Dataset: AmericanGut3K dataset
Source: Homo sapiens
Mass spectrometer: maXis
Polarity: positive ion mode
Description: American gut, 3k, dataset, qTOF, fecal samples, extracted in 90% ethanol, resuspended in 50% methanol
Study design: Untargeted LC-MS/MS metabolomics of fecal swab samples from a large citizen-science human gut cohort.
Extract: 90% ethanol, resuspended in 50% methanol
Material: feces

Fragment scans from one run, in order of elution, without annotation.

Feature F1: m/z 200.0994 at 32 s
m/z        intensity
---------------------
200.1018   999
194.0188   25
181.9992   24
181.1116   24
180.8939   20
176.9682   52
175.1229   25
157.9346   21
156.0627   56
154.0977   168
146.0609   19
140.0790   27
139.0707   25
139.0500   29
128.9887   25
126.0607   41
112.0888   22
107.0455   26

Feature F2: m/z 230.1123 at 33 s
m/z        intensity
---------------------
230.1153   999
219.0265   114
214.1192   81
213.0894   87
208.9581   117
205.0116   109
184.1018   187
181.1244   95
172.0905   100
166.0836   81
164.9967   84
152.0688   98
152.0179   95
147.0650   103
119.9500   87
113.0973   75
113.0725   100
109.0645   98

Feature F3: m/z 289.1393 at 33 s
m/z        intensity
---------------------
289.1406   999
273.0980   61
272.1253   88
270.1091   71
260.1430   92
252.0996   95
235.1080   133
235.0511   59
198.0888   114
187.0875   85
180.0834   61
158.0980   57
149.0684   97
140.0434   90
134.0804   78
120.0691   102
100.0753   59
93.0683    66

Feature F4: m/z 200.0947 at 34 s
m/z        intensity
---------------------
194.0736   187
189.0666   354
185.9300   322
184.0619   148
182.0912   632
181.1610   245
180.0530   367
171.0856   226
171.0521   232
159.9675   180
156.0278   232
154.1221   129
154.0966   999
137.1348   232
127.0315   193
118.0277   148
114.9741   232
87.0453    122

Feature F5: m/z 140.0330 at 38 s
m/z        intensity
---------------------
140.0348   999
128.0556   53
127.0337   106
122.0264   76
116.9634   40
115.9962   68
111.0806   47
79.0555    37

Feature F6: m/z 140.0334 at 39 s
m/z        intensity
---------------------
140.0334   999
126.9761   31
126.9460   24
125.0442   36
122.0232   23
121.0669   34
114.0893   33
111.9636   29
97.0655    52
79.0533    32

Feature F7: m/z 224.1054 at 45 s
m/z        intensity
---------------------
212.9478   71
210.1158   94
206.0470   193
205.0947   120
205.0025   78
200.1018   104
169.9982   64
163.1133   78
163.0560   108
162.0551   999
162.0265   78
157.0645   97
124.0402   90
116.9839   66
113.0446   73
109.0561   75
97.9702    122
93.0668    122

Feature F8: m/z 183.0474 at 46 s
m/z        intensity
---------------------
177.9768   182
177.9581   172
167.0401   229
159.9684   999
157.0486   196
155.0555   402
148.0404   129
141.9606   196
141.1688   182
126.0290   234
124.0086   129
118.9379   134
113.9624   377
98.9284    229
98.0560    182
97.9697    282
87.0463    124
84.9621    148

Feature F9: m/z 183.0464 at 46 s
m/z        intensity
---------------------
181.0501   208
167.0455   123
159.9708   733
157.9752   110
155.0547   999
142.9581   253
141.9581   772
139.0358   246
133.9871   175
131.9731   370
126.0299   376
113.9624   130
97.9664    221

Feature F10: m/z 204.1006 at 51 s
m/z        intensity
---------------------
204.1032   999
198.9913   106
194.0133   50
186.0973   146
186.0747   59
184.9745   59
169.0837   40
162.0754   50
162.0563   57
158.0965   149
145.0911   47
144.9706   71
139.1127   47
125.0528   54
121.0679   78
116.0697   120
86.0950    123

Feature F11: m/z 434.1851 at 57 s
m/z        intensity
---------------------
434.1908   999
419.1600   72
407.0246   59
398.3637   85
395.2538   88
392.1779   77
307.9966   93
276.0759   85
246.0892   82
222.9895   80
222.1463   62
218.0944   88
204.9321   59
203.0736   59
201.0668   149
183.1142   77
159.0586   67
127.0402   75

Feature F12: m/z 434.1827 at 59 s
m/z        intensity
---------------------
424.9819   434
419.1672   391
416.1745   391
354.9703   449
351.2115   434
324.1658   507
282.1508   463
270.1451   391
266.1036   362
235.0505   391
234.0383   376
201.0139   405
198.9878   376
196.1414   420
169.0947   782
162.0915   434
159.0539   999
84.0412    477

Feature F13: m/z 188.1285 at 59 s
m/z        intensity
---------------------
188.1293   999
182.8646   109
181.9542   140
178.0982   67
170.1171   106
170.0767   84
159.9745   120
152.1062   162
146.9942   61
145.9596   59
145.9244   70
135.0414   87
121.9648   103
119.9542   70
118.9410   78
116.0660   81
84.0434    78
79.0527    73

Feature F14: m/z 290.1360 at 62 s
m/z        intensity
---------------------
290.1389   999
284.0441   80
273.1338   223
272.1272   842
270.1176   96
263.0422   91
254.1117   140
245.1547   83
242.0358   105
226.1216   80
225.0900   88
220.9288   85
220.0606   96
185.0628   138
159.0084   83
146.0822   77
117.0385   94
79.0514    113

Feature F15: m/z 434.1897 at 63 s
m/z        intensity
---------------------
434.1904   999
416.1630   41
363.1242   56
311.9160   72
303.0543   59
301.1232   48
289.1629   48
268.9615   41
257.0868   50
246.1265   65
242.1308   47
236.0640   47
224.1356   53
177.1711   57
175.0849   48
170.0772   42
169.0975   102
131.0669   47

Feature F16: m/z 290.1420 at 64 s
m/z        intensity
---------------------
272.1263   999
270.1161   97
259.0456   105
254.1131   158
228.0990   100
227.2112   85
227.0809   85
214.0806   111
209.9905   114
184.1059   82
173.1220   94
169.0436   126
168.0681   108
167.0842   94
163.0892   158
145.0616   82
98.0349    91
93.0675    126

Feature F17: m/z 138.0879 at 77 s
m/z        intensity
---------------------
138.0898   999
111.0592   103

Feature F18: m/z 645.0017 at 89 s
m/z        intensity
---------------------
643.3187   697
643.0773   442
569.9723   488
569.9271   488
565.4244   488
529.6271   999
515.7955   558
465.9211   511
437.1752   860
412.7552   906
340.2115   511
335.8608   418
335.2065   721
334.0527   627
272.0773   581
195.1096   418
190.0430   627
135.0028   488

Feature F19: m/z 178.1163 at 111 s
m/z        intensity
---------------------
171.9668   491
152.0467   298
141.0960   736
119.0521   999
101.0810   578

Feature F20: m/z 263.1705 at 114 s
m/z        intensity
---------------------
263.1712   762
255.0894   250
244.2274   300
237.0471   300
207.9510   362
207.0648   237
190.0464   287
186.0954   449
185.1288   350
176.0802   999
173.1057   212
148.0903   612
148.0515   662
90.0498    325

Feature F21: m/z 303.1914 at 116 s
m/z        intensity
---------------------
287.0373   100
283.1225   133
281.0257   72
269.1673   84
256.9529   79
238.2779   82
237.1190   75
215.0724   77
188.1247   63
184.0258   65
183.0529   63
144.1003   999
141.0520   63
133.1040   89
122.1051   72
119.1559   82
114.9213   72
81.0672    75

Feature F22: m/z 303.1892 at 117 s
m/z        intensity
---------------------
303.1919   999
299.0628   116
283.2100   94
274.0827   75
265.1571   79
264.0541   82
244.0532   75
243.9586   116
230.0248   75
219.1362   94
191.0557   91
162.0862   110
144.1011   738
140.0672   82
134.9771   107
130.8716   104
124.1194   72
81.0693    75

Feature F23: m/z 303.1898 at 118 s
m/z        intensity
---------------------
303.1888   999
301.1563   99
301.1163   85
278.0341   118
242.1239   74
232.9641   148
216.0960   74
209.1239   112
201.0966   134
195.0712   74
190.8678   101
183.0006   77
160.0438   77
145.1022   110
144.0995   835
142.1214   88
142.0445   68
137.0578   74

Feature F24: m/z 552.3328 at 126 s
m/z        intensity
---------------------
552.3306   340
400.2189   219
399.2168   999
382.2075   196
381.2059   839
364.2022   54
363.1978   121
357.1301   45
317.0744   51
247.1030   110
246.1017   491
228.0919   372
220.1234   42
210.0823   139
209.0209   84
198.0831   45
172.1342   331
154.1200   58

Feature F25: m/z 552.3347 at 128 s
m/z        intensity
---------------------
552.3352   218
402.2087   37
401.2181   40
400.2191   152
399.2164   999
399.0585   38
382.2077   143
381.2078   623
379.2235   37
363.1905   73
296.0504   37
247.1069   39
246.0988   396
228.0920   116
210.0815   62
209.0272   35
172.1335   352
154.1166   62

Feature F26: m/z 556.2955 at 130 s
m/z        intensity
---------------------
553.3456   75
401.2175   57
400.2245   137
399.2189   99
387.2223   93
385.1630   36
382.2076   50
381.2120   46
369.3479   41
305.1689   64
265.1136   52
230.0744   37
229.0919   71
216.0958   228
173.1375   98
172.1338   999
155.1283   70
154.1225   150

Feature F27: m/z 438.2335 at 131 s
m/z        intensity
---------------------
436.1736   41
392.1876   53
372.1989   40
357.1434   44
334.1827   68
279.0504   50
268.1571   50
258.0662   50
255.0566   54
250.1469   71
237.0491   40
235.1276   63
190.1039   44
177.0884   41
173.1344   163
172.1320   999
154.1233   175
137.0947   85

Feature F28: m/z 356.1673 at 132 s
m/z        intensity
---------------------
356.1707   999
354.2043   94
339.2180   120
338.1533   148
320.1426   176
288.9989   111
286.0088   85
236.1241   117
215.0687   125
209.0295   105
200.0711   157
194.1155   219
185.1111   111
172.1300   199
163.0788   131
136.0776   182
133.1022   83
122.0583   91

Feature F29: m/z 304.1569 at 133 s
m/z        intensity
---------------------
304.1537   999
302.2109   61
287.1514   150
286.1441   783
276.1338   54
268.1306   178
268.0662   50
244.1503   67
242.1178   163
238.0891   47
218.7902   55
213.1044   52
199.0747   73
171.0790   52
166.1238   43
154.1286   50
154.0659   47
152.0352   49

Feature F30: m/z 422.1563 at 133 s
m/z        intensity
---------------------
422.1598   999
419.7676   88
376.0625   88
348.1872   101
340.2332   85
253.1147   106
251.0893   85
211.0851   91
210.0854   670
200.0379   109
183.0327   88
182.1168   91
182.0571   212
173.1344   109
172.1328   766
164.0884   85
154.1230   261
84.0785    88

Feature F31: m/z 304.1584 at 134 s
m/z        intensity
---------------------
287.1476   162
286.1439   999
268.1324   195
250.1420   109
244.1095   46
242.1184   113
232.1299   39
225.0987   51
222.1492   36
208.1351   76
199.0742   107
198.0740   41
197.0883   55
196.1299   79
189.0977   36
166.1197   201
155.1254   44
154.1227   143

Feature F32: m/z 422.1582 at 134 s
m/z        intensity
---------------------
422.1569   999
420.1736   37
402.0519   35
374.1223   45
374.0121   43
296.1578   43
264.0717   52
212.0937   35
211.0923   52
210.0862   923
182.0548   281
172.1304   49
156.0788   36
154.1194   77
136.0760   51
133.0759   35
118.0868   43
110.0692   33

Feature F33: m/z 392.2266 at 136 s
m/z        intensity
---------------------
392.2260   999
390.2201   134
374.2202   424
353.0824   160
311.0977   96
292.1583   102
282.1709   316
246.1483   198
244.1283   96
224.0826   128
206.1481   105
193.0412   124
179.0623   93
172.1256   163
166.1258   89
154.1250   175
147.1182   128
128.0668   99

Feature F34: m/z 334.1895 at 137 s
m/z        intensity
---------------------
334.1864   999
332.1616   36
317.1785   134
316.1748   893
298.1655   106
280.1538   63
262.1438   127
250.1441   48
196.1329   114
166.1223   313
154.1219   120
138.1266   40

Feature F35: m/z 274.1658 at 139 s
m/z        intensity
---------------------
274.1651   999
254.0643   96
243.0703   83
238.1382   214
221.1592   93
216.0654   66
214.1494   83
196.1400   206
192.1430   88
192.1097   76
191.1347   96
187.0854   69
151.1357   145
147.1046   66
134.0509   66
116.0740   74
109.0511   81
95.0833    177

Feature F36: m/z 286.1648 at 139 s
m/z        intensity
---------------------
284.1721   387
252.1642   419
252.1077   451
244.1523   462
212.1115   484
210.1529   806
208.1394   559
204.1179   430
193.0898   419
180.1420   601
172.1272   387
166.1219   999
165.0172   397
153.0310   527
134.0906   677
133.1012   419
119.0847   559
89.0602    623

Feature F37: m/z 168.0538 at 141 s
m/z        intensity
---------------------
168.0539   999
163.0329   31
162.0080   65
161.0692   70
154.0240   90
151.0996   55
150.0521   50
148.0571   123
144.9974   32
143.9954   65
139.0589   92
133.0328   56
126.9714   39
126.0452   68
125.9851   109
117.0388   61
102.9637   46
84.9644    70

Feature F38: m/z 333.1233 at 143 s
m/z        intensity
---------------------
331.2138   139
331.1248   136
316.1748   612
315.1934   117
314.1974   331
314.1613   131
275.1104   999
273.1544   259
262.1464   167
239.1547   122
195.1169   114
178.8408   106
177.0918   111
166.1223   493
164.0343   103
154.1289   131
151.1085   103
144.0630   103

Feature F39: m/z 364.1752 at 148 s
m/z        intensity
---------------------
364.1765   999
362.1583   54
341.2346   28
333.0291   36
281.0964   28
231.0961   49
221.0921   39
213.0542   36
211.0762   49
210.0787   250
194.0738   57
179.0597   88
172.0931   36
167.1207   31
162.0547   38
127.0379   26
119.0901   39
95.0870    27

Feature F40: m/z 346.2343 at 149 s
m/z        intensity
---------------------
344.2275   46
329.2073   37
328.2047   246
327.2007   999
283.1749   39
239.1490   30
221.1384   39
177.1113   154
134.0881   48
133.0853   433
89.0588    325

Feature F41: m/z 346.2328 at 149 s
m/z        intensity
---------------------
344.2271   49
329.2037   31
328.2042   247
327.2011   999
239.1494   32
221.1377   33
177.1116   158
134.0883   37
133.0849   402
89.0586    387

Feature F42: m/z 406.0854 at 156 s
m/z        intensity
---------------------
404.1916   62
402.0810   150
401.0788   999
400.9910   57
396.1930   71
389.0481   56
383.0671   564
319.1046   271
301.0991   265
283.0842   59
272.9551   63
254.9523   72
238.9326   66
221.1049   66
210.9538   146
194.1436   59
162.9906   103
151.0872   56

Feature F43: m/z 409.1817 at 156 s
m/z        intensity
---------------------
409.1841   999
407.1885   370
402.0797   34
393.1674   38
392.3477   34
389.7685   34
387.0604   45
385.0543   54
384.0846   46
365.1578   34
320.1149   42
317.0584   39
278.0919   44
257.1513   35
210.0775   77
167.0821   38
137.0781   47
123.0381   33

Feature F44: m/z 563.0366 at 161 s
m/z        intensity
---------------------
439.6584   32
311.0266   109
295.0082   69
294.0148   143
293.0137   999

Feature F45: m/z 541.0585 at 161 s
m/z        intensity
---------------------
538.2469   42
507.4966   37
291.1007   38
273.0249   125
272.0333   74
271.1105   52
271.0322   999
255.1179   32
157.0204   42
156.0112   521

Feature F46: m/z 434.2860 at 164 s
m/z        intensity
---------------------
432.2804   332
417.2591   50
416.2573   233
415.2538   999
371.2283   34
327.2017   37
265.1635   30
221.1379   67
177.1119   200
133.0853   354
89.0588    276

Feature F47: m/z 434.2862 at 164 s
m/z        intensity
---------------------
432.2804   322
417.2590   50
416.2574   232
415.2534   999
371.2267   34
327.2005   33
221.1386   65
177.1119   172
133.0852   331
89.0588    240

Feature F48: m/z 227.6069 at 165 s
m/z        intensity
---------------------
207.0858   190
207.0560   234
206.0728   94
205.0912   999
205.0385   120
205.0132   109
191.1005   161
189.0406   164
183.0791   435
181.0399   146
174.0726   156
163.0274   180
161.0630   245
151.0648   117
148.0520   148
145.0126   81
118.0103   107
84.0788    114

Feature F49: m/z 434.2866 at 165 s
m/z        intensity
---------------------
432.2807   341
417.2597   45
416.2579   209
415.2537   999
327.2018   32
221.1381   64
177.1114   170
134.0894   34
133.0855   404
89.0587    311

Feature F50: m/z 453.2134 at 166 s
m/z        intensity
---------------------
453.2141   77
451.2159   999
393.2092   128

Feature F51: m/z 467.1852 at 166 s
m/z        intensity
---------------------
467.1849   744
465.1958   999
465.1028   42
464.1707   38
440.7374   32
409.1900   34
408.1981   51
407.1876   211
389.1661   32
349.1877   74
302.1465   41
234.1082   31
233.0605   38
207.0597   82
200.1169   33
190.9540   32
146.0668   34
98.0630    40

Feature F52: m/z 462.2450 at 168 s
m/z        intensity
---------------------
460.2379   618
444.2156   116
443.2120   636
407.1879   282
398.2119   74
397.2076   316
349.1800   60
339.2012   51
323.1697   67
279.1418   55
235.1165   240
191.0906   152
147.0640   161
133.0846   111
103.0737   72
103.0380   999
89.0578    115
87.0428    66

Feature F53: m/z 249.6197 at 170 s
m/z        intensity
---------------------
233.0689   479
228.1030   96
227.1041   999
225.0687   93
207.0535   550
205.0924   684
205.0362   91
196.0813   91
194.2471   90
189.0450   95
183.0787   198
181.0376   226
174.0731   263
163.0308   258
161.0635   648
152.0544   110
145.0180   131
81.0670    117

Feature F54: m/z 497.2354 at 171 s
m/z        intensity
---------------------
497.2337   715
495.2405   999
495.1653   34
437.2358   165

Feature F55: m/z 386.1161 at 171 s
m/z        intensity
---------------------
386.1172   502
371.2467   60
342.0941   65
338.1541   150
324.1104   94
310.1022   70
283.1676   59
269.0767   85
255.0644   95
237.0992   114
236.0193   59
226.0320   495
209.0696   71
176.0812   999
164.0440   60
148.0827   76
148.0508   554
133.0758   65

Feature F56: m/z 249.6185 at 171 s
m/z        intensity
---------------------
240.1176   67
233.0684   130
228.1026   78
227.1060   999
218.0955   58
207.0528   363
205.0935   288
194.0926   62
189.0445   72
183.0773   271
181.0399   110
174.0800   103
163.0275   139
161.0637   139
160.0559   55
148.0599   55
139.0527   125
133.9666   55

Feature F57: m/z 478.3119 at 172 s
m/z        intensity
---------------------
478.3120   39
476.3064   520
461.2878   52
460.2834   230
459.2797   999
415.2527   34
371.2281   32
221.1376   76
177.1116   199
134.0894   30
133.0854   484
89.0589    491
87.0434    31

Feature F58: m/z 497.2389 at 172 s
m/z        intensity
---------------------
497.2390   104
495.2407   999
437.2368   113

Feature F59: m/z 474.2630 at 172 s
m/z        intensity
---------------------
460.2818   150
459.2799   999
371.2267   32
221.1362   50
177.1121   179
133.0854   367
103.0384   47
89.0589    367

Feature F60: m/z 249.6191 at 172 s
m/z        intensity
---------------------
233.0652   261
227.9510   144
227.1041   999
227.0726   149
207.0536   484
205.0914   379
196.0816   98
189.0447   153
183.0735   165
181.0342   122
174.0756   268
163.0282   211
161.0612   237
153.0642   93
145.0200   153
120.0818   113
109.1040   96
104.1088   98

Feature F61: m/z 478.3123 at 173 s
m/z        intensity
---------------------
478.3095   42
476.3053   519
461.2832   62
460.2850   222
459.2788   999
415.2531   32
371.2283   37
265.1660   32
221.1376   72
177.1116   222
133.0854   496
89.0585    450

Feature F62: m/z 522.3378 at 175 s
m/z        intensity
---------------------
522.3376   45
520.3326   943
505.3111   43
504.3093   225
503.3063   999
309.1898   30
265.1636   30
221.1378   69
177.1115   190
133.0851   370
89.0587    304

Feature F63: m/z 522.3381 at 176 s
m/z        intensity
---------------------
522.3400   43
520.3323   956
505.3102   50
504.3100   218
503.3061   999
265.1633   37
221.1374   67
177.1116   187
133.0853   378
89.0588    348

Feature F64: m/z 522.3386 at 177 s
m/z        intensity
---------------------
522.3372   39
520.3329   897
505.3109   54
504.3093   198
503.3056   999
265.1652   34
221.1385   60
177.1119   187
133.0854   464
89.0587    427
87.0425    33

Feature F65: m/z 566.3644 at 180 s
m/z        intensity
---------------------
566.3646   52
564.3585   999
549.3398   36
548.3356   157
547.3321   645
221.1377   40
177.1119   130
133.0853   333
89.0586    333

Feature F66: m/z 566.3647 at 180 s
m/z        intensity
---------------------
566.3648   60
564.3588   999
549.3381   37
548.3355   165
547.3323   635
221.1378   46
177.1115   125
133.0852   266
89.0587    243

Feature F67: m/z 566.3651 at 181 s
m/z        intensity
---------------------
566.3669   51
564.3594   999
548.3363   157
547.3329   666
221.1392   44
177.1115   144
133.0854   389
89.0588    360
87.0429    45

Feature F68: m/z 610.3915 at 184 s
m/z        intensity
---------------------
610.3919   60
608.3860   999
593.3636   32
592.3613   112
591.3588   412
177.1122   122
133.0853   327
89.0588    308
87.0432    34

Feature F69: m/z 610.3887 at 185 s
m/z        intensity
---------------------
610.3917   62
608.3853   999
592.3625   121
591.3586   419
177.1115   90
133.0853   219
89.0588    196

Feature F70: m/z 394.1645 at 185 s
m/z        intensity
---------------------
394.1654   999
391.4138   28
249.1213   31
240.0657   37
220.0648   26
216.2681   26
209.0840   27
203.0528   39
199.0853   56
198.0868   249
197.1194   42
191.1262   25
181.0842   69
180.0771   700
176.0652   25
152.0446   122
124.0508   42
93.0690    26

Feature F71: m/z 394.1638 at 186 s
m/z        intensity
---------------------
394.1635   999
392.2011   27
349.1819   27
310.1028   25
289.1938   26
264.1791   36
198.0867   398
181.0737   27
180.0764   627
180.0038   24
172.1369   30
156.0780   23
154.0394   45
153.0859   23
152.0834   48
152.0452   174
124.0448   23
91.0529    26

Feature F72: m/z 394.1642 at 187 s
m/z        intensity
---------------------
394.1635   999
392.2087   30
368.6648   19
365.0377   18
349.2130   19
338.2398   19
312.0874   24
263.0470   20
198.0865   241
181.0791   36
180.0775   525
170.0555   32
152.0844   29
152.0439   96
125.0273   31
124.0489   23
85.0285    18
83.0499    21

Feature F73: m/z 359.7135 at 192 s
m/z        intensity
---------------------
351.7051   58
351.2032   283
340.7119   65
340.2141   66
337.1671   87
266.1770   63
251.0797   82
232.1297   132
221.1370   110
210.1137   143
189.0422   78
188.1029   224
177.1120   275
166.0911   175
144.0757   217
134.0916   90
133.0848   592
89.0584    999

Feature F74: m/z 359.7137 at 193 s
m/z        intensity
---------------------
351.7014   144
351.2010   356
341.7038   62
341.2181   76
340.7217   71
254.1423   73
251.0810   130
232.1312   112
210.1157   250
199.1304   64
188.1044   238
181.0386   72
177.1117   252
175.0936   66
166.0908   380
144.0775   355
133.0854   794
89.0590    999
